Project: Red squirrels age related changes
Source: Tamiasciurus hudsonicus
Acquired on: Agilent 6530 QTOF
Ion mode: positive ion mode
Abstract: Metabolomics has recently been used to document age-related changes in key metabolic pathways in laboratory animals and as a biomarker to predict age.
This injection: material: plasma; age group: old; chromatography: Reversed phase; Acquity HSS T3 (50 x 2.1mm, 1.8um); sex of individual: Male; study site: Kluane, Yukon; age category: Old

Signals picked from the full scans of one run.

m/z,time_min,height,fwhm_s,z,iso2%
786.602,25.17,1.5e6,7,1,14
744.555,25.19,3.6e4,5,1,13
808.584,25.21,2.4e5,9,1,-
805.571,25.21,1.9e4,6,2,-
412.778,25.22,4.4e4,9,2,-
832.583,25.23,3.8e4,8,1,-
836.615,25.24,5.8e4,7,1,-
858.597,25.24,2.1e4,5,1,46
774.601,25.29,3.8e4,6,1,15
814.625,25.29,3.8e4,6,-,-
796.592,25.29,2.1e4,5,1,-
770.606,25.35,6.7e4,5,1,16
792.588,25.35,3.8e4,5,1,-
728.560,25.37,6.2e4,5,1,13
750.542,25.37,2.8e4,5,1,-
824.616,25.37,5.7e4,5,1,17
846.598,25.37,3.3e4,5,1,27
776.561,25.37,2.0e4,5,1,21
746.606,25.40,3.2e4,5,1,13
781.619,25.42,2.6e4,5,1,16
759.638,25.43,7.9e4,5,1,13
800.617,25.45,6.1e4,6,-,-
858.598,25.45,2.9e4,5,1,-
836.613,25.46,8.8e4,7,1,-
794.604,25.47,2.2e4,6,1,-
812.618,25.49,5.2e5,8,1,14
834.600,25.49,2.1e5,10,1,-
425.785,25.49,3.7e4,10,2,-
752.560,25.51,4.3e4,5,1,16
824.617,25.52,5.5e4,7,1,18
846.598,25.53,2.5e4,6,1,-
762.603,25.54,6.1e4,5,1,13
784.584,25.55,3.3e4,6,1,-
778.575,25.57,3.7e4,5,1,18
728.560,25.58,2.5e4,5,1,15
800.613,25.59,9.6e4,6,1,14
822.601,25.60,6.5e4,5,1,-
818.604,25.67,8.6e4,4,1,-
796.623,25.67,1.4e5,6,1,14
754.575,25.70,8.3e4,5,1,13
776.558,25.70,3.5e4,5,1,-
788.619,25.73,4.9e5,6,1,13
810.600,25.74,2.1e5,8,1,-
413.785,25.74,3.9e4,8,2,-
772.623,25.75,7.9e4,6,1,15
794.604,25.76,3.2e4,8,1,-
730.575,25.77,4.9e4,5,1,12
752.557,25.77,2.3e4,5,1,-
615.496,25.95,4.6e4,5,1,10
814.633,25.99,9.4e4,13,1,15
836.614,26.00,8.3e4,13,1,-
838.629,26.02,4.6e4,8,1,13
860.613,26.02,3.4e4,6,1,19
641.513,26.22,2.4e5,6,1,9
672.578,26.32,3.4e4,139,1,-
671.575,26.36,6.8e4,138,-,-
787.669,26.50,3.8e4,7,1,15
809.651,26.50,2.1e4,6,1,19
813.683,26.63,2.7e4,8,1,16
617.513,26.78,5.4e4,6,1,10
643.529,27.10,1.1e5,7,1,11
881.757,28.11,2.2e4,110,-,-
695.576,28.58,2.2e4,90,-,-
